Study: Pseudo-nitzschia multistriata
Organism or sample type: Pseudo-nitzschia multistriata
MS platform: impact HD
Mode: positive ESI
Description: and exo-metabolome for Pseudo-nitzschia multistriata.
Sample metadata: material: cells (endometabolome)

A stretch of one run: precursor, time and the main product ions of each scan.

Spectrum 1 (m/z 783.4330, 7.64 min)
783.4316 100
122.0660 26
555.2158 25
124.0575 6
551.3302 6
561.4525 6
781.4335 5
556.2249 5
495.2590 4
273.1635 4

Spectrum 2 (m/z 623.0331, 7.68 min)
540.0042 100
623.0314 96
558.0187 31
477.9875 30
393.9594 24
475.9882 14
541.0100 14
331.9435 11
415.9626 11
351.9505 10

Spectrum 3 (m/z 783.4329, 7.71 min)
783.4362 100
122.0651 56
555.2198 31
561.4471 16
556.2193 10
607.3862 10
124.0566 9
551.3185 7
548.5845 6
270.9708 5

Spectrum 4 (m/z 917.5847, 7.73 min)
917.5836 100
639.2812 90
579.2589 76
607.2521 60
885.5596 50
640.2822 44
580.2599 35
886.5668 32
552.2702 30
565.2399 26

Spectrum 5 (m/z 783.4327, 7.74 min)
783.4367 100
555.2194 27
122.0655 24
556.2205 10
561.4490 9
781.4170 5
551.3230 5
237.0927 4
562.4587 3
329.0118 3

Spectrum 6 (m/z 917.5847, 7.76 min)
917.5833 100
639.2816 86
579.2591 79
885.5574 77
607.2538 55
640.2808 47
580.2676 40
886.5608 38
565.2463 30
503.2421 22

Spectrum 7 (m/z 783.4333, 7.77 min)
783.4320 100
122.0644 37
555.2166 35
561.4494 12
781.4253 8
551.3183 6
124.0531 6
401.1724 6
607.3959 6
123.0694 5

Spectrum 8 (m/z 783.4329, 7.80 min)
783.4323 100
122.0652 32
555.2208 31
124.0563 20
561.4504 17
495.2590 10
607.3840 9
556.2164 8
781.4242 8
270.9698 6

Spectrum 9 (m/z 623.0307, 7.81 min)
623.0305 100
540.0049 95
477.9846 40
475.9928 39
393.9630 32
558.0159 30
541.0103 23
351.9531 18
478.9812 12
415.9632 11

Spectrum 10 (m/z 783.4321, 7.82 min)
783.4308 100
122.0655 49
555.2206 41
561.4492 15
781.4316 12
124.0569 9
607.3936 8
556.2253 7
118.0903 7
551.3258 7

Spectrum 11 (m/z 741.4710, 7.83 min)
194.9805 100
547.4711 14
741.4711 12
549.4861 8
569.4617 6
551.3218 5
739.4377 5
198.9517 5
548.4698 5
176.9653 4

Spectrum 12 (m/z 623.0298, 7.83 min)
540.0030 100
623.0297 93
558.0147 41
477.9856 40
455.9850 30
475.9874 22
393.9619 16
621.4243 16
331.9398 15
413.9675 14

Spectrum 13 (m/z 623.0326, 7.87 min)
540.0039 100
623.0327 87
558.0155 31
477.9839 27
475.9914 22
393.9668 19
331.9411 18
413.9712 14
455.9826 13
351.9464 13

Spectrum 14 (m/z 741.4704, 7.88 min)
194.9800 100
547.4706 15
741.4700 12
198.9509 9
549.4874 9
176.9668 8
548.4720 8
80.0111 8
738.4366 6
569.4502 6

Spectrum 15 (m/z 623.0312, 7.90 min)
540.0023 100
623.0297 90
558.0132 30
477.9834 24
475.9935 21
393.9594 16
415.9675 13
621.4153 12
413.9731 10
541.0229 9

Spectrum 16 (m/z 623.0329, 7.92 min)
623.0323 100
540.0051 90
477.9846 37
455.9828 33
558.0160 31
393.9639 22
475.9848 14
413.9748 13
415.9638 13
541.0045 10

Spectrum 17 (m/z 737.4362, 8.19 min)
194.9801 100
737.4376 50
198.9531 42
547.4691 28
548.4731 11
551.3364 9
607.3893 8
735.5501 7
569.4563 7
255.0993 6

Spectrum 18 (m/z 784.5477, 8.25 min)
122.0649 100
555.2227 51
124.0563 45
561.4473 29
607.3911 21
495.2601 17
556.2207 16
551.3232 16
197.0603 15
353.1479 14

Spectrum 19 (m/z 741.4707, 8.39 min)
194.9802 100
547.4734 14
741.4702 13
569.4514 10
738.4379 8
548.4734 7
195.9862 5
549.4830 5
551.3271 4
198.9526 4

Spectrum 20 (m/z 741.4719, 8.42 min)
194.9806 100
547.4680 17
741.4725 11
738.4446 7
548.4675 6
569.4481 6
198.9527 5
176.9689 4
195.9847 4
495.2603 4

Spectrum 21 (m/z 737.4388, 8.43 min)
194.9802 100
198.9534 56
737.4346 42
547.4682 21
487.2386 11
237.2062 10
548.4769 10
569.4545 9
176.9671 6
495.2603 6

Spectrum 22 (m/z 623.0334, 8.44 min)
540.0028 100
623.0322 83
477.9846 62
558.0164 45
475.9890 26
413.9691 16
331.9428 13
415.9663 13
455.9890 13
393.9582 12

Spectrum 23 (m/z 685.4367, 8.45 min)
685.4413 100
683.4325 6
223.0710 4
207.1046 4
369.1808 3
351.2167 3
683.3792 2
521.4524 2
123.0140 2
165.0640 2

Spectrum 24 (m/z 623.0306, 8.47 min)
623.0349 100
540.0024 73
475.9879 25
477.9822 24
393.9636 22
558.0115 22
413.9639 18
455.9847 18
457.9759 16
415.9634 9

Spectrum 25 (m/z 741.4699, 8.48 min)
194.9807 100
547.4739 17
741.4701 11
548.4754 5
549.4809 5
569.4516 4
176.9697 4
738.4435 3
192.9650 3

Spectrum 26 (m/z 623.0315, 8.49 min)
540.0008 100
623.0344 99
477.9821 37
558.0174 37
393.9628 23
455.9797 23
351.9457 16
621.4256 15
475.9957 13
413.9678 13

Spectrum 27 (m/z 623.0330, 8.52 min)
540.0040 100
623.0335 87
477.9844 34
558.0144 30
393.9668 14
475.9874 14
331.9419 14
455.9829 12
289.9283 12
541.0104 10

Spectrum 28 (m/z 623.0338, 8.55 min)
623.0324 100
540.0029 99
477.9859 52
558.0153 29
475.9886 20
393.9633 16
415.9670 12
413.9627 10
541.0062 10
351.9505 10

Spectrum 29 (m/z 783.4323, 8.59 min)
783.4324 100
122.0647 56
555.2170 33
124.0550 24
561.4443 14
551.3255 6
123.0669 6
781.4113 5
118.0891 4
607.4012 4

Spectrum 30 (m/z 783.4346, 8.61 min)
783.4360 100
122.0654 54
555.2167 24
124.0565 12
551.3301 11
561.4508 9
495.2648 7
607.3928 6
556.2197 5
118.0911 5

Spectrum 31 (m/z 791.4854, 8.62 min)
194.9812 100
563.4603 18
597.4839 14
132.1094 13
791.4827 9
564.4621 8
789.4642 7
130.1272 6
619.4730 6
479.2135 5

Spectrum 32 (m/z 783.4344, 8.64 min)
783.4336 100
122.0648 54
555.2195 34
124.0531 12
561.4468 9
118.0906 8
556.2219 6
551.3210 5
557.2222 4
146.9584 4

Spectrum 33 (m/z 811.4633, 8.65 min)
811.4644 100
809.4519 57
583.2523 15
589.4793 14
555.2177 13
198.9530 10
556.2247 8
581.2371 7
270.9720 6
808.4436 5

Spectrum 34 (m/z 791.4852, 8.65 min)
194.9804 100
791.4823 16
563.4590 12
619.4682 10
789.4680 7
617.4534 7
597.4873 7
132.1077 7
479.2057 6
564.4578 5

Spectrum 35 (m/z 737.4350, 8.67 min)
737.4361 100
194.9804 90
198.9522 67
547.4662 26
216.9649 12
487.2434 7
569.4418 6
237.2004 6
176.9659 5
311.2404 5

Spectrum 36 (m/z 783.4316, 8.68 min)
783.4340 100
122.0652 75
555.2171 33
118.0898 18
556.2233 12
184.0480 6
123.0682 5
88.0760 4
309.1531 4
597.4744 4

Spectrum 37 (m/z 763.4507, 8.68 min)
763.4544 100
198.9521 94
102.0925 37
216.9648 15
487.2361 13
509.2230 10
689.4136 5
299.1823 5
435.1790 5
511.2401 5

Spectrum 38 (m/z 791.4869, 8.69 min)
194.9801 100
132.1085 22
791.4976 16
619.4692 12
737.4398 11
598.4870 6
789.4661 6
198.9545 6
620.4706 6
313.2610 5

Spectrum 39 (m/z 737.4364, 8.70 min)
737.4363 100
198.9522 78
194.9809 23
216.9642 12
509.2219 8
487.2390 8
547.4705 6
273.1636 5
176.9681 5
735.4188 4

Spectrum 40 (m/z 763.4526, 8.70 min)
763.4529 100
198.9521 94
216.9649 19
102.0931 15
487.2362 13
509.2222 8
435.1796 7
299.1821 7
199.9566 4
761.4495 4

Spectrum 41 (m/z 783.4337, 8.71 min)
783.4315 100
122.0653 41
555.2167 27
118.0900 22
124.0540 11
146.9536 10
119.0937 10
781.4341 10
597.4828 8
556.2150 7

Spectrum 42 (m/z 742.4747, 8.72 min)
194.9803 100
739.4420 40
198.9531 19
547.4746 9
740.4406 8
548.4656 7
742.4715 6
571.4751 6
216.9660 5
549.4762 5

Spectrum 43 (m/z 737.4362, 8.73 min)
737.4372 100
198.9525 77
216.9654 14
487.2413 8
509.2256 8
273.1641 5
461.2198 4
176.9666 4
199.9565 3
735.4172 3

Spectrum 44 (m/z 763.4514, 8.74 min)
763.4534 100
198.9518 99
216.9652 15
509.2208 11
487.2365 11
435.1818 7
299.1839 6
300.1866 5
510.2173 4
176.9689 4

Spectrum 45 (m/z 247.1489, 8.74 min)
124.0556 100
148.0585 14
107.0260 13
165.0865 10
83.0218 7
125.0551 6
164.8939 5
104.9564 4

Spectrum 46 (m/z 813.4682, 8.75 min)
813.4693 100
198.9527 94
811.4626 41
268.9819 16
685.3749 14
254.9668 13
347.1863 13
735.4156 12
437.1899 11
810.4566 10

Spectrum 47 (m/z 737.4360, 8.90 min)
737.4383 100
198.9512 69
194.9804 34
549.4854 25
547.4697 23
216.9662 15
548.4753 13
311.2480 10
569.4509 9
184.0469 8

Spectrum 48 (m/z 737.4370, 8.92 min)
737.4374 100
198.9516 83
194.9792 69
547.4697 41
549.4836 29
548.4757 18
550.4918 10
216.9638 9
299.1885 7
176.9687 7

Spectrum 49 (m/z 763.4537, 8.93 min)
763.4509 100
198.9524 88
216.9647 11
487.2410 10
509.2240 9
311.2470 8
761.4379 7
488.2444 7
435.1786 6
535.4206 6

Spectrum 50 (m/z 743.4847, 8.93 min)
194.9814 100
741.4753 15
547.4675 10
549.4893 8
569.4384 6
195.9832 6
548.4752 5
176.9707 4
237.2030 4
439.1987 3

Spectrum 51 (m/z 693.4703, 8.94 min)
521.4528 100
522.4568 41
95.0514 13
237.2013 12
523.4624 10
111.0837 9
285.2259 9
123.0875 6
254.9654 6
691.4316 6

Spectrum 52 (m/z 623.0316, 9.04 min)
540.0038 100
623.0326 92
477.9849 36
558.0158 34
393.9630 23
475.9888 22
455.9829 19
331.9424 15
413.9719 12
415.9658 10

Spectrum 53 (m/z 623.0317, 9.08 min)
623.0307 100
540.0025 91
477.9849 39
558.0154 34
475.9901 26
455.9816 23
393.9605 22
415.9664 16
413.9691 13
541.0101 11

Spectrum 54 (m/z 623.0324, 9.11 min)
540.0033 100
623.0323 92
477.9847 41
475.9890 27
558.0128 26
393.9615 26
413.9687 18
455.9827 18
415.9654 14
331.9438 12

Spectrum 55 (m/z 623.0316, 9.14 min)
623.0328 100
540.0027 94
558.0142 33
477.9847 32
475.9897 25
455.9825 22
393.9618 21
413.9700 15
541.0070 14
415.9683 12

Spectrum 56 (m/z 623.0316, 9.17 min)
623.0321 100
540.0039 99
477.9828 37
558.0149 33
393.9625 21
475.9873 17
455.9826 15
415.9648 14
413.9681 11
541.0037 11

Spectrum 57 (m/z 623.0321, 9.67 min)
623.0316 100
540.0038 94
558.0146 36
477.9850 31
475.9899 28
393.9618 24
455.9822 19
413.9702 13
415.9648 13
331.9426 13

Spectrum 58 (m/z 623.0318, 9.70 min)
540.0037 100
623.0313 99
477.9854 39
558.0161 34
455.9825 24
393.9624 18
475.9895 18
415.9660 16
413.9713 15
541.0057 10

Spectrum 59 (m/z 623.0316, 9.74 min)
540.0032 100
623.0317 100
558.0139 36
477.9845 34
393.9620 22
475.9903 20
455.9820 15
331.9411 15
415.9647 14
541.0059 11

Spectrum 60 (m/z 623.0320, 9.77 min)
623.0321 100
540.0035 99
477.9851 39
558.0157 30
475.9881 23
393.9611 23
455.9829 19
415.9631 15
413.9685 14
331.9418 13

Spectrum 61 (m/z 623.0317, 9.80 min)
540.0037 100
623.0330 100
477.9842 42
558.0143 34
475.9907 26
455.9814 22
393.9615 21
415.9647 17
541.0044 13
413.9696 11
